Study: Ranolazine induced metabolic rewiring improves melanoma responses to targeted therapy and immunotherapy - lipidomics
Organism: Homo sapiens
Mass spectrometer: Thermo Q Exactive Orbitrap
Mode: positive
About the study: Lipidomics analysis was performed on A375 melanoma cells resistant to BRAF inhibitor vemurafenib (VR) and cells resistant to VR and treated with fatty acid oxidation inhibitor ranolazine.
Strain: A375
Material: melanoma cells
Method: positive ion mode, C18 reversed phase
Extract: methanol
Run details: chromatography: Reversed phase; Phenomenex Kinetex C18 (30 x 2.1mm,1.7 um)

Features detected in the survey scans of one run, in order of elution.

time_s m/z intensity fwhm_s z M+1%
143 623.5040 1.7e5 9 1 50
143 611.5043 1.2e5 5 - -
143 573.4888 1.2e5 10 - -
143 519.3280 9.3e4 48 - -
143 415.2443 7.7e4 51 - -
143 337.2738 7.5e4 13 - -
143 547.4729 7.4e4 10 - -
143 605.3659 6.9e4 47 - -
143 419.2757 6.9e4 48 - -
143 435.4200 6.4e4 8 - -
143 487.2661 6.3e4 46 - -
143 213.1599 4.3e4 24 - -
145 387.3474 3.4e5 4 - -
145 808.5124 3.0e5 8 1 73
145 369.3367 2.7e5 4 - -
145 523.4719 2.2e5 8 - -
145 321.3155 2.2e5 5 - -
145 857.5161 1.9e5 4 1 53
145 487.3022 7.4e4 47 - -
145 132.1437 6.1e4 22 - -
145 432.2960 5.3e4 11 - -
146 738.5295 3.9e5 4 - -
146 859.5324 3.4e5 9 1 53
146 479.2972 1.5e5 52 - -
146 926.5754 1.5e5 5 - -
146 721.5032 1.4e5 6 - -
146 649.5201 1.3e5 5 - -
146 459.3067 6.5e4 49 - -
147 834.5287 3.8e5 5 - -
147 861.5482 3.2e5 6 1 53
147 339.2898 2.1e5 13 - -
147 883.5327 1.6e5 8 - -
147 501.3182 7.1e4 51 - -
147 774.5659 6.6e4 15 - -
149 419.3158 3.0e5 13 1 27
149 928.5911 2.7e5 9 1 64
149 1181.7533 2.6e5 4 1 63
149 822.5280 2.2e5 6 - -
149 657.2353 2.1e5 8 - -
149 501.3560 1.1e5 8 - -
149 477.3698 5.5e4 8 - -
149 457.2917 5.2e4 13 - -
150 589.5194 3.8e5 5 1 41
150 890.5760 3.6e5 9 1 57
150 798.5283 1.5e5 9 - -
150 139.1231 7.8e4 47 - -
151 784.5128 3.0e5 10 1 47
151 702.5082 3.0e5 9 - -
151 824.5433 2.4e5 5 - -
151 690.5065 2.2e5 6 - -
152 647.3922 1.8e5 8 - -
152 776.5795 1.7e5 5 - -
152 776.2310 1.6e5 4 - -
152 433.3313 1.1e5 8 - -
152 517.3139 1.0e5 49 - -
152 610.1853 7.5e4 57 - -
152 265.1438 7.2e4 92 - -
152 432.2593 6.7e4 48 - -
152 446.3115 6.5e4 15 - -
152 201.1123 5.2e4 13 - -
152 448.2544 5.0e4 9 - -
154 519.3684 2.9e5 9 1 35
154 771.5143 2.8e5 5 - -
154 663.3658 2.3e5 8 - -
154 413.3261 1.6e5 5 - -
154 533.3446 1.3e5 28 - -
154 215.1283 8.2e4 62 - -
154 551.3550 7.1e4 47 - -
154 515.3337 5.9e4 48 - -
154 535.3592 4.9e4 9 - -
154 163.1119 4.6e4 11 - -
155 716.5232 3.2e5 8 - -
155 775.5497 2.7e5 4 - -
155 340.3576 2.7e5 5 - -
155 913.5792 1.9e5 5 - -
155 821.6364 1.9e5 6 - -
155 726.5044 1.4e5 9 - -
155 678.5578 1.2e5 8 - -
155 417.2598 1.1e5 66 - -
155 623.5724 1.0e5 11 - -
155 503.2976 8.7e4 47 - -
155 591.3507 7.9e4 46 - -
155 445.2914 7.8e4 52 - -
155 545.3085 6.9e4 46 - -
155 521.3446 6.8e4 47 - -
155 503.3336 6.2e4 49 - -
155 607.3814 6.0e4 13 - -
155 545.3440 5.8e4 18 - -
155 589.3700 5.6e4 44 - -
156 219.1744 3.4e5 4 - -
156 461.2864 1.5e5 53 - -
156 813.5930 1.4e5 11 - -
156 826.5615 1.4e5 6 - -
156 366.3732 1.1e5 11 - -
156 405.2596 8.5e4 64 - -
156 662.5103 6.0e4 8 - -
156 577.3701 6.0e4 48 - -
156 239.1490 5.4e4 42 - -
156 575.3195 4.6e4 18 - -
157 847.6538 2.3e5 13 - -
157 630.5548 1.9e5 5 - -
157 724.4898 1.6e5 5 - -
157 647.4218 1.1e5 8 - -
159 655.5660 3.6e5 8 1 51
159 865.5794 3.4e5 5 1 64
159 715.5748 3.2e5 5 - -
159 932.6212 3.0e5 6 1 52
159 750.5687 2.2e5 11 - -
159 915.5941 1.4e5 10 - -
159 225.1487 6.5e4 56 - -
159 199.1330 5.1e4 6 - -
160 873.6689 2.2e5 9 1 61
160 505.4005 2.2e5 9 - -
160 897.6700 1.8e5 6 1 65
160 688.4924 1.3e5 9 - -
161 737.5011 3.4e5 6 - -
161 911.6852 1.3e5 10 - -
162 828.5513 3.0e5 6 1 60
162 714.5065 2.8e5 9 1 47
162 923.6851 2.7e5 9 - -
162 914.6358 2.4e5 5 1 46
162 1450.0831 2.0e5 6 1 83
162 711.4941 1.8e5 8 - -
162 1437.0630 1.7e5 5 - -
162 1487.0835 1.5e5 9 - -
162 169.1223 5.7e4 11 - -
164 1476.0966 3.7e5 13 1 86
164 878.6376 3.4e5 6 1 36
164 1237.8138 3.4e5 5 1 77
164 861.6680 2.9e5 11 1 36
164 835.6521 2.5e5 9 1 60
164 937.6990 2.1e5 6 - -
164 679.4485 1.9e5 6 - -
164 445.1199 1.8e5 11 - -
164 462.1465 1.7e5 15 1 46
164 649.4016 1.6e5 6 - -
164 887.6846 1.6e5 11 - -
164 714.5428 1.3e5 5 - -
164 241.1434 1.3e5 33 - -
164 741.5591 1.1e5 19 - -
164 332.3310 7.3e4 6 - -
164 285.1698 6.9e4 56 - -
164 374.2174 6.5e4 14 - -
165 682.5615 3.2e5 5 - -
165 913.7002 2.9e5 8 - -
165 796.5270 2.6e5 6 - -
165 369.3513 2.3e5 6 - -
165 189.6398 1.9e5 5 - -
165 223.0970 1.0e5 121 - -
165 253.1801 7.9e4 67 - -
166 939.7139 3.4e5 6 1 61
166 812.5938 2.8e5 6 - -
166 778.5731 2.7e5 5 - -
166 1474.0867 1.1e5 9 - -
167 915.7152 3.7e5 7 - -
167 710.5115 2.7e5 4 - -
167 1468.9236 2.0e5 11 - -
167 845.6115 1.4e5 6 - -
169 854.6363 3.8e5 6 1 43
169 736.5290 3.4e5 8 1 35
169 846.6012 2.4e5 5 - -
169 880.6525 1.7e5 6 - -
169 624.2371 1.2e5 149 - -
169 139.1118 9.9e4 58 - -
170 850.6418 3.7e5 5 - -
170 816.5541 1.3e5 9 - -
170 184.0697 1.3e5 23 - -
171 757.6228 3.6e5 9 - -
171 798.5427 3.4e5 11 - -
171 1483.0850 2.7e5 5 - -
171 364.2608 2.6e5 9 - -
171 746.5128 2.0e5 8 - -
171 583.5091 1.6e5 7 - -
171 910.6321 1.3e5 5 - -
172 787.5272 3.4e5 6 - -
172 846.6190 3.2e5 5 1 40
172 745.6238 3.1e5 6 - -
172 783.6360 2.7e5 5 - -
172 196.6476 2.1e5 5 - -
172 773.5292 1.8e5 11 - -
172 609.5250 1.7e5 8 - -
172 872.6418 1.7e5 10 - -
172 1459.0889 1.0e5 6 - -
174 927.7120 2.1e5 10 - -
174 912.6470 2.1e5 9 - -
174 651.5335 1.9e5 10 - -
174 941.7283 1.5e5 14 - -
174 390.2767 1.0e5 10 - -
174 283.1540 9.4e4 64 - -
175 714.5435 3.5e5 6 - -
175 858.6665 3.5e5 9 - -
175 1133.7751 2.7e5 7 - -
175 920.6842 2.1e5 6 1 45
175 856.6542 1.7e5 15 - -
175 653.5511 1.5e5 5 - -
176 893.7279 3.2e5 7 - -
176 1338.8689 1.6e5 6 - -
176 1482.1466 1.6e5 13 - -
176 591.5346 1.6e5 9 - -
176 1120.7721 1.4e5 6 - -
176 684.2029 9.8e4 21 - -
177 874.6536 2.0e5 6 - -
177 878.6674 1.8e5 10 - -
177 632.5244 1.6e5 7 - -
177 1472.0994 1.4e5 7 - -
179 1498.1145 2.8e5 9 1 89
179 624.6416 2.7e5 5 - -
179 1175.8136 2.6e5 4 - -
179 361.2737 2.2e5 11 - -
179 922.6976 2.1e5 6 - -
179 919.7466 2.0e5 10 - -
179 1470.0799 1.6e5 10 - -
179 387.2893 1.3e5 12 - -
180 834.6623 3.7e5 10 - -
180 610.1847 3.1e5 7 - -
180 532.4406 2.1e5 8 - -
180 800.5543 2.0e5 9 1 56
180 608.5262 1.8e5 6 - -
180 282.2791 1.4e5 15 - -
181 658.5406 3.8e5 6 - -
181 782.6476 3.7e5 5 - -
181 825.6871 3.5e5 5 - -
181 285.2425 1.0e5 9 - -
181 185.1173 9.4e4 9 - -
182 550.6290 2.8e5 8 - -
182 684.5564 2.2e5 8 - -
182 798.6332 1.9e5 9 - -
182 366.1395 1.6e5 15 - -
182 311.2581 1.6e5 13 - -
182 995.7190 1.5e5 6 - -
182 916.6793 1.2e5 5 - -
182 1149.8016 9.7e4 7 - -
184 756.5888 3.0e5 10 - -
184 797.6665 2.3e5 5 - -
184 854.6681 2.0e5 9 - -
184 1177.8258 1.7e5 8 - -
184 802.5718 1.4e5 15 - -
184 622.6510 1.0e5 6 - -
185 598.5443 3.2e5 11 - -
185 840.7029 3.2e5 4 - -
185 987.7529 2.2e5 8 - -
185 605.6050 1.5e5 6 - -
186 624.5570 3.2e5 5 - -
186 737.5036 1.2e5 6 - -
187 1000.7666 3.7e5 6 1 62
187 996.7316 3.1e5 9 1 65
187 894.6944 2.8e5 8 1 51
187 624.2365 1.7e5 19 - -
187 479.2977 8.8e4 22 - -
189 824.6972 3.7e5 5 - -
189 602.5876 3.1e5 4 - -
189 876.6850 2.5e5 6 - -
189 837.6803 2.3e5 13 - -
189 832.6208 1.9e5 5 - -
189 1414.9757 1.8e5 8 1 97
189 337.2738 1.1e5 20 - -
189 461.2869 9.3e4 20 - -
190 988.7656 3.3e5 5 - -
190 834.6374 1.9e5 5 - -
191 1416.9924 3.7e5 6 - -
191 838.7156 2.8e5 5 - -
191 852.6457 2.4e5 9 - -
191 796.6964 2.3e5 4 - -
191 896.7102 2.1e5 5 - -
191 1467.0071 1.9e5 5 - -
191 547.4729 1.9e5 9 - -
191 629.5501 8.4e4 18 - -
193 690.6033 3.7e5 5 1 47
193 1425.9782 2.8e5 6 - -
193 1451.9947 2.5e5 5 1 92
193 760.6176 1.8e5 6 - -
193 1002.7796 1.7e5 9 - -
193 587.5058 1.3e5 6 - -
194 826.7132 3.3e5 5 - -
194 707.6862 3.2e5 4 - -
194 666.6033 2.1e5 5 - -
194 735.7352 1.1e5 6 - -
195 1377.9823 3.0e5 5 1 77
195 523.4729 1.6e5 9 - -
195 846.6952 1.6e5 6 - -
195 843.7293 1.3e5 9 - -
196 1403.9966 3.8e5 6 1 87
196 618.6191 3.5e5 8 - -
196 589.5198 3.2e5 9 1 35
196 872.7095 3.0e5 9 - -
196 662.6450 2.8e5 6 - -
196 898.7258 1.6e5 5 - -
198 645.6135 1.8e5 4 - -
198 161.0963 7.1e4 14 - -
198 239.1644 6.8e4 17 - -
198 315.1808 6.2e4 14 - -
198 309.1700 6.1e4 14 - -
199 1458.0387 3.0e5 8 1 107
199 676.6606 2.5e5 5 - -
199 225.1488 8.6e4 17 - -
199 491.2971 7.9e4 6 - -
200 1463.0687 1.9e5 8 - -
200 269.2268 1.3e5 10 - -
200 297.2429 5.7e4 13 - -
202 635.5975 3.7e5 5 - -
202 748.7924 5.2e4 5 - -
202 255.1957 4.9e4 9 - -
202 371.1018 4.8e4 8 - -
203 208.1182 6.2e4 14 - -
207 940.7398 2.3e5 5 1 67
207 840.7071 1.9e5 7 1 61
207 890.7242 1.7e5 5 - -
207 281.1387 4.7e4 8 - -
208 966.7551 3.7e5 7 - -
208 306.1552 5.4e4 9 - -
209 1018.7858 3.4e5 6 1 70
209 1044.8009 2.2e5 5 1 72
209 197.0811 1.9e5 5 - -
209 395.2264 1.3e5 23 - -
209 854.7234 1.1e5 5 - -
211 956.7702 3.4e5 8 1 69
211 1011.8130 3.2e5 5 - -
211 983.7880 2.4e5 6 - -
211 283.2634 9.2e4 27 - -
211 374.2176 8.6e4 17 - -
211 199.0967 8.6e4 21 - -
212 221.2223 2.1e5 23 - -
212 547.4721 2.0e5 6 - -
212 175.1120 9.8e4 98 - -
212 304.1757 8.9e4 26 - -
212 257.1385 8.6e4 21 - -
213 1039.8434 2.6e5 5 - -
213 623.5035 2.2e5 7 - -
213 599.5037 2.0e5 9 - -
213 573.4880 1.9e5 7 - -
213 378.2121 1.7e5 108 - -
213 325.2013 1.5e5 103 - -
213 474.3430 1.1e5 20 - -
213 402.2487 1.0e5 32 - -
213 323.1857 9.2e4 94 - -
214 1015.8440 3.8e5 6 - -
214 523.4721 2.8e5 9 - -
214 625.5195 2.4e5 10 - -
214 651.5338 2.4e5 6 - -
214 478.3890 2.0e5 18 - -
214 930.7541 1.7e5 9 - -
214 341.1964 1.5e5 107 - -
214 460.3270 1.3e5 18 - -
214 353.3416 1.1e5 14 - -
214 506.3326 1.0e5 10 - -
214 516.3536 9.4e4 18 - -
216 147.1168 3.9e5 10 - -
216 699.6060 3.4e5 5 - -
216 1052.8609 3.3e5 5 - -
216 970.8741 3.3e5 7 1 58
216 1014.8466 3.0e5 7 - -
216 627.5346 2.9e5 9 - -
216 563.5034 2.9e5 9 - -
216 1017.8617 2.5e5 9 1 91
216 203.1795 2.4e5 10 - -
216 215.1795 2.3e5 9 - -
216 233.2264 2.3e5 9 - -
216 589.5191 2.1e5 7 - -
216 149.1325 2.1e5 14 - -
216 339.2891 2.0e5 9 - -
216 546.3639 1.7e5 12 - -
216 219.2108 1.7e5 9 - -
216 1041.8586 1.7e5 7 - -
216 462.3059 1.6e5 14 - -
216 133.1012 1.5e5 12 - -
216 520.3485 1.5e5 13 - -
216 518.3329 1.4e5 15 - -
216 269.1750 1.3e5 107 - -
216 145.1012 1.2e5 12 - -
216 271.1543 1.1e5 98 - -
216 402.2850 1.0e5 18 - -
216 430.3162 1.0e5 16 - -
216 448.2903 1.0e5 16 - -
216 332.1707 8.8e4 92 - -
217 765.5774 3.7e5 15 - -
217 175.1481 3.7e5 10 - -
217 257.2263 3.0e5 10 - -
217 211.1935 2.7e5 11 - -
217 139.0755 2.6e5 108 - -
217 259.2419 2.5e5 10 - -
217 198.1491 2.2e5 103 - -
217 155.1068 2.0e5 111 - -
217 189.1637 2.0e5 9 - -
217 196.1335 1.8e5 111 - -
217 193.1226 1.8e5 111 - -
217 157.0861 1.7e5 117 - -
217 215.1281 1.7e5 103 - -
217 165.0913 1.5e5 111 - -
217 159.1169 1.5e5 20 - -
217 432.2954 1.5e5 16 - -
217 1022.9053 1.5e5 5 - -
217 195.1019 1.5e5 106 - -
217 502.3373 1.4e5 14 - -
217 446.3113 1.3e5 18 - -
217 237.1488 1.3e5 115 - -
217 390.2125 1.2e5 84 - -
217 239.2248 1.2e5 11 - -
217 476.3221 1.2e5 15 - -
217 778.5909 1.2e5 7 - -
217 432.2597 1.2e5 78 - -
